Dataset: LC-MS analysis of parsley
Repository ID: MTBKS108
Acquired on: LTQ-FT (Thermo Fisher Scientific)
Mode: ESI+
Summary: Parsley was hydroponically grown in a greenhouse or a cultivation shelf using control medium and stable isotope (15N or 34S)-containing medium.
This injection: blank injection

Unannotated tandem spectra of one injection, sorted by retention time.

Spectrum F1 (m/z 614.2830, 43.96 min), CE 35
346.146 (33), 347.173 (17), 405.258 (18), 416.250 (78), 463.233 (59), 465.293 (15), 515.276 (24), 516.590 (70), 560.425 (76), 567.652 (100), 568.835 (57), 570.828 (62), 573.191 (83), 585.350 (76), 588.695 (67), 590.911 (70), 594.452 (54), 595.205 (58), 596.069 (95), 596.730 (56), 597.618 (37)

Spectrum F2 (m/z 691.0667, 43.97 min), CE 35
410.176 (62), 428.847 (24), 504.189 (8), 522.728 (41), 589.106 (14), 629.075 (46), 634.320 (6), 645.086 (47), 646.266 (83), 647.190 (22), 649.919 (25), 657.529 (57), 665.025 (49), 673.010 (100), 673.734 (30)

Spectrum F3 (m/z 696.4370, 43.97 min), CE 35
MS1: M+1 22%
309.059 (5), 455.711 (2), 484.992 (3), 521.876 (2), 573.252 (6), 584.575 (4), 635.533 (5), 661.494 (3), 670.457 (2), 678.047 (9), 679.346 (100)

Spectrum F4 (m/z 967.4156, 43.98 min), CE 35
796.874 (77), 874.471 (18), 912.722 (63), 920.589 (35), 931.077 (72), 939.810 (64), 948.656 (100), 950.045 (23)

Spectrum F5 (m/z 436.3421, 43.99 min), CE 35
148.940 (3), 235.230 (3), 279.242 (3), 364.371 (2), 373.269 (6), 390.924 (100), 391.960 (3), 394.709 (9), 399.883 (4), 418.158 (9), 419.040 (5)

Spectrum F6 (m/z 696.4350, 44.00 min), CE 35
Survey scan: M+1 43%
309.138 (2), 353.083 (5), 397.074 (2), 459.215 (2), 529.450 (3), 652.588 (4), 659.824 (3), 661.371 (3), 678.241 (10), 679.434 (100), 687.566 (6)

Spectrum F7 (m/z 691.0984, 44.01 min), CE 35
252.962 (67), 358.994 (10), 435.251 (16), 555.259 (26), 632.982 (25), 644.800 (100), 648.126 (16), 655.148 (9), 663.832 (18), 668.862 (77), 672.150 (19), 673.222 (23), 673.934 (23)

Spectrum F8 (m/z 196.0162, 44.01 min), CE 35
110.022 (5), 132.983 (2), 134.086 (2), 135.108 (15), 136.067 (2), 138.069 (100), 138.988 (12), 152.169 (6), 152.957 (2), 155.004 (79), 161.048 (2), 163.069 (4), 168.180 (2), 172.921 (3), 177.102 (3), 178.099 (9), 183.967 (6)

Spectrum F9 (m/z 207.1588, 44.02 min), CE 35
89.048 (18), 107.020 (3), 122.949 (3), 133.062 (51), 145.056 (31), 149.026 (2), 151.104 (100), 160.899 (3), 162.925 (2), 165.049 (3), 165.965 (5), 189.056 (13)

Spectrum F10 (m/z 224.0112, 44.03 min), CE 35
149.842 (2), 152.054 (6), 153.144 (8), 165.137 (5), 177.190 (3), 177.959 (2), 182.882 (100), 194.981 (2), 200.899 (9), 205.182 (12), 206.130 (10), 207.094 (22), 208.023 (7), 210.044 (3)

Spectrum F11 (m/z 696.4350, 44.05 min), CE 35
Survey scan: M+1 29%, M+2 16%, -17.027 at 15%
218.829 (3), 265.273 (4), 267.227 (2), 371.107 (4), 441.176 (4), 484.977 (3), 528.736 (3), 679.396 (100)

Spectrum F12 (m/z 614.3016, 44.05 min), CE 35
328.125 (24), 423.359 (5), 463.390 (4), 481.409 (3), 497.312 (3), 538.868 (14), 543.820 (10), 568.736 (14), 570.040 (30), 571.706 (3), 573.036 (6), 575.858 (8), 577.905 (4), 586.378 (9), 596.141 (100), 596.854 (14), 599.916 (7), 601.899 (54), 605.427 (10)

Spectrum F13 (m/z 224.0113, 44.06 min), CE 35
152.003 (3), 153.054 (5), 165.041 (3), 179.991 (2), 182.860 (100), 189.947 (3), 207.110 (25), 208.218 (6)

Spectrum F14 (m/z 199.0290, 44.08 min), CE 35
66.910 (2), 69.001 (10), 72.033 (3), 78.988 (5), 81.044 (10), 82.911 (19), 83.949 (3), 84.936 (2), 86.029 (2), 92.961 (8), 94.887 (7), 96.078 (3), 96.950 (15), 98.009 (2), 100.090 (6), 107.103 (8), 109.040 (3), 111.083 (7), 114.118 (5), 121.036 (8), 125.145 (3), 128.068 (5), 135.053 (2), 142.001 (2), 157.897 (100), 163.140 (3), 181.108 (4)

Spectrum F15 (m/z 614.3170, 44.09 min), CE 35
266.213 (21), 314.347 (17), 413.335 (9), 454.383 (26), 463.480 (8), 496.332 (13), 551.539 (12), 567.738 (90), 569.122 (62), 573.086 (14), 573.695 (32), 577.009 (8), 583.395 (18), 595.794 (100), 596.885 (29)

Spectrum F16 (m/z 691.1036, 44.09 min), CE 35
487.760 (11), 615.376 (34), 644.264 (100), 645.007 (91), 646.661 (83), 647.440 (17), 650.025 (23), 658.962 (72), 664.103 (38), 670.296 (37), 671.961 (33), 672.962 (73), 673.704 (36), 675.612 (20), 683.088 (57)

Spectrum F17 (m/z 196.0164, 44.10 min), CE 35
88.956 (4), 110.069 (5), 133.036 (3), 135.131 (16), 136.068 (6), 137.053 (4), 138.004 (100), 139.050 (16), 151.189 (5), 151.963 (2), 154.850 (91), 161.100 (2), 162.985 (3), 172.888 (3), 178.098 (9), 184.231 (7), 186.922 (3), 188.178 (3)

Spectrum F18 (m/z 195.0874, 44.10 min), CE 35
88.992 (5), 110.000 (2), 111.082 (3), 133.050 (13), 135.081 (17), 137.985 (100), 151.060 (7), 153.112 (3), 153.971 (6), 163.006 (5), 167.216 (5), 177.045 (11)

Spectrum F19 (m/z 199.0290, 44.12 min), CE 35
66.982 (3), 68.972 (9), 70.957 (2), 71.980 (3), 78.978 (4), 80.978 (10), 82.984 (16), 84.950 (3), 85.953 (4), 93.015 (7), 95.010 (8), 97.085 (17), 100.080 (6), 107.092 (10), 109.023 (2), 111.038 (9), 114.062 (6), 121.016 (7), 125.007 (4), 128.156 (5), 135.059 (3), 157.928 (100), 181.139 (7)

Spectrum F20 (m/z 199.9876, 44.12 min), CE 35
157.941 (3), 158.935 (100)

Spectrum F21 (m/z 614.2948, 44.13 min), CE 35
356.872 (8), 370.708 (16), 443.530 (9), 448.814 (12), 525.765 (18), 526.727 (9), 528.944 (4), 530.216 (14), 550.859 (4), 561.317 (6), 567.836 (18), 578.019 (7), 585.807 (3), 586.825 (6), 592.060 (46), 594.061 (5), 595.769 (100), 596.786 (11), 600.809 (21), 605.730 (14)

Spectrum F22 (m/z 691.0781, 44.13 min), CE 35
396.341 (46), 407.033 (9), 464.455 (38), 515.259 (31), 535.098 (53), 547.821 (25), 560.139 (19), 592.169 (12), 595.419 (55), 627.127 (39), 644.102 (33), 644.773 (35), 647.057 (50), 655.180 (15), 657.996 (45), 663.370 (100), 669.123 (89), 672.367 (89), 673.021 (34), 689.489 (29)

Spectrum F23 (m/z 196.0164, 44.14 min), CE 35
110.041 (2), 133.977 (3), 135.167 (12), 138.050 (100), 139.067 (16), 150.997 (5), 151.921 (6), 154.848 (76), 177.157 (7), 178.122 (3)

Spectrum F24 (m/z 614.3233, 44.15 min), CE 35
195.137 (15), 376.073 (7), 385.951 (10), 484.085 (12), 512.922 (30), 526.179 (27), 534.775 (9), 539.782 (16), 546.766 (36), 550.579 (8), 551.897 (9), 554.220 (13), 561.072 (16), 567.884 (33), 568.817 (4), 570.548 (9), 578.809 (27), 584.670 (11), 586.876 (13), 588.649 (7), 594.330 (13), 596.032 (100), 596.813 (32), 599.145 (36)

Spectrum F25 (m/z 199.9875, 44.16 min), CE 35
158.864 (100)

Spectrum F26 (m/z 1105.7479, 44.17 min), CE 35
853.516 (12), 1062.141 (100), 1071.727 (87), 1085.816 (15), 1087.233 (24)

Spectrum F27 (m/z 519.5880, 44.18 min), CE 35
265.266 (6), 281.199 (10), 383.365 (7), 390.305 (15), 455.112 (9), 457.233 (18), 459.129 (8), 464.322 (11), 474.964 (13), 477.904 (16), 479.216 (18), 483.077 (12), 491.416 (58), 501.202 (100), 502.085 (55)

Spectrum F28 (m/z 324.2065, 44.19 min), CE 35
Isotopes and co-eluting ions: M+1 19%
212.089 (3), 268.138 (100)

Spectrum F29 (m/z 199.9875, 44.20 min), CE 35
158.880 (100)

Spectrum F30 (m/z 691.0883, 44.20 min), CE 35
339.926 (3), 402.102 (9), 490.145 (4), 585.318 (19), 592.057 (9), 599.982 (6), 616.193 (10), 629.272 (14), 635.794 (10), 644.393 (10), 645.176 (13), 647.972 (7), 654.783 (7), 656.589 (6), 661.110 (26), 672.668 (100), 673.595 (81)

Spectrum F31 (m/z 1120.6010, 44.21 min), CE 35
585.315 (75), 766.249 (28), 928.082 (32), 990.208 (100), 1076.616 (21), 1103.334 (24)

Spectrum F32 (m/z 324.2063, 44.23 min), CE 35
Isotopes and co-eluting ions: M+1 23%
212.169 (3), 268.185 (100)

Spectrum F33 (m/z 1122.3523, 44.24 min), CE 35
330.284 (3), 443.240 (4), 546.351 (2), 554.899 (7), 566.242 (3), 645.997 (3), 655.233 (9), 658.648 (5), 747.200 (2), 766.424 (6), 767.331 (3), 770.297 (3), 778.235 (6), 779.131 (5), 790.292 (8), 857.969 (9), 878.162 (20), 879.016 (11), 880.682 (3), 890.144 (26), 891.291 (5), 971.102 (6), 990.150 (100), 991.202 (26), 1008.499 (2)

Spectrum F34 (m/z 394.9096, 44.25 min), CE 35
133.045 (20), 157.096 (11), 158.939 (17), 214.103 (8), 223.181 (6), 252.111 (10), 260.293 (13), 260.986 (9), 265.282 (5), 279.179 (11), 292.283 (10), 293.207 (14), 297.102 (7), 299.268 (8), 306.144 (5), 324.374 (10), 331.330 (8), 335.141 (16), 349.358 (10), 353.282 (26), 354.358 (5), 355.075 (9), 357.901 (6), 366.897 (5), 371.699 (7), 376.247 (41), 377.230 (100), 385.272 (45)

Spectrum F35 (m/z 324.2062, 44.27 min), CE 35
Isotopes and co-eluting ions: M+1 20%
212.168 (3), 268.167 (100)

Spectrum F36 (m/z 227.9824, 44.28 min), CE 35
186.985 (100), 210.150 (2)

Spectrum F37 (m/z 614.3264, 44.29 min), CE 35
354.287 (9), 400.939 (6), 420.149 (7), 466.191 (10), 486.941 (17), 525.025 (15), 555.183 (17), 558.572 (19), 567.928 (37), 572.929 (20), 574.017 (23), 587.016 (22), 589.003 (16), 593.993 (5), 595.966 (100), 596.881 (5), 597.813 (5), 605.058 (26)

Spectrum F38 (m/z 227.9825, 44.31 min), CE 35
186.977 (100), 210.047 (2)

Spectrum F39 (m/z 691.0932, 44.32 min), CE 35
400.986 (28), 433.399 (25), 540.055 (39), 558.756 (8), 616.355 (4), 620.742 (37), 634.865 (11), 635.847 (18), 644.153 (17), 644.927 (42), 645.660 (11), 647.769 (13), 652.656 (9), 659.099 (7), 663.526 (6), 672.392 (75), 673.321 (100), 674.790 (13)

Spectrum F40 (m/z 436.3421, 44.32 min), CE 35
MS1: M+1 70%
149.034 (8), 217.119 (3), 227.784 (2), 278.949 (5), 331.931 (2), 377.121 (3), 390.994 (100), 393.015 (5), 394.941 (10), 398.687 (5), 418.398 (9), 419.262 (3)

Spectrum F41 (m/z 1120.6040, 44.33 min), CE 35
778.164 (58), 990.444 (100)

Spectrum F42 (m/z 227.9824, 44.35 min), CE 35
186.966 (100), 210.084 (5)

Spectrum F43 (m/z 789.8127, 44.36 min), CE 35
412.160 (86), 534.169 (77), 572.620 (75), 614.237 (38), 700.400 (90), 732.087 (67), 744.006 (100), 758.953 (21), 759.750 (54), 764.639 (61), 770.169 (43), 770.892 (77), 771.755 (84), 772.499 (27), 774.877 (73)

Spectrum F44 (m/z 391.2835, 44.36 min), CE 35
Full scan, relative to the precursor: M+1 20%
148.946 (100), 150.023 (56), 160.861 (5), 166.958 (18), 167.876 (13), 201.165 (5), 260.821 (8), 278.941 (23), 280.057 (34), 307.844 (9), 311.132 (11), 329.119 (7), 331.228 (3), 346.083 (7), 347.410 (9), 351.210 (20), 363.905 (2), 364.738 (2), 368.956 (3), 373.852 (3), 374.769 (12), 376.176 (5)

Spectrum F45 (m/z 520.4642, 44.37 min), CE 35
193.198 (6), 255.081 (4), 260.123 (4), 313.125 (6), 320.092 (4), 333.371 (7), 373.652 (19), 376.102 (15), 432.173 (6), 456.988 (8), 459.236 (6), 471.670 (11), 474.104 (28), 474.870 (14), 478.888 (32), 480.166 (15), 485.051 (23), 487.951 (18), 489.922 (26), 493.108 (5), 501.742 (40), 503.047 (100), 503.728 (5), 518.959 (18)

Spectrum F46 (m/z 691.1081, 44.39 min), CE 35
324.225 (4), 485.171 (8), 537.008 (8), 538.866 (19), 539.675 (25), 545.314 (21), 562.926 (13), 590.002 (6), 606.858 (15), 619.165 (29), 628.023 (19), 633.143 (12), 637.860 (10), 645.236 (55), 647.361 (10), 650.211 (27), 652.410 (20), 672.726 (100), 676.922 (4), 681.230 (11)

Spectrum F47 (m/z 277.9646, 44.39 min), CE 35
118.951 (4), 124.147 (5), 149.876 (6), 164.038 (7), 164.996 (4), 174.933 (6), 178.982 (7), 181.987 (3), 190.136 (10), 194.061 (3), 207.252 (5), 217.196 (5), 219.090 (10), 221.252 (7), 221.973 (4), 231.151 (24), 231.821 (4), 233.143 (11), 235.222 (100), 237.062 (87), 255.048 (13), 260.150 (31), 261.207 (2), 262.095 (10)

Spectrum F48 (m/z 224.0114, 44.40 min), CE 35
109.046 (2), 152.084 (7), 153.161 (8), 164.985 (5), 167.095 (2), 179.187 (3), 182.906 (100), 200.886 (5), 205.202 (12), 206.247 (8), 207.193 (17), 208.126 (8), 209.975 (3)

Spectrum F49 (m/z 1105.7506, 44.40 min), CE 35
1024.163 (100), 1063.428 (55)

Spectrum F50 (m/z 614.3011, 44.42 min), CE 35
331.055 (6), 356.308 (15), 451.003 (9), 463.901 (25), 478.873 (22), 483.941 (17), 496.300 (15), 508.678 (29), 522.001 (30), 522.700 (9), 524.201 (13), 526.242 (10), 541.744 (65), 551.699 (15), 558.301 (8), 559.037 (13), 563.214 (38), 567.509 (81), 568.254 (36), 569.073 (9), 572.830 (30), 579.025 (37), 593.487 (68), 594.630 (21), 595.238 (37), 597.094 (100)

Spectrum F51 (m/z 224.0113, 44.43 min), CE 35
152.083 (3), 152.935 (7), 153.957 (3), 164.981 (3), 177.134 (3), 180.056 (4), 182.909 (100), 192.845 (2), 196.078 (3), 205.166 (5), 206.159 (3), 207.002 (23), 208.042 (9)
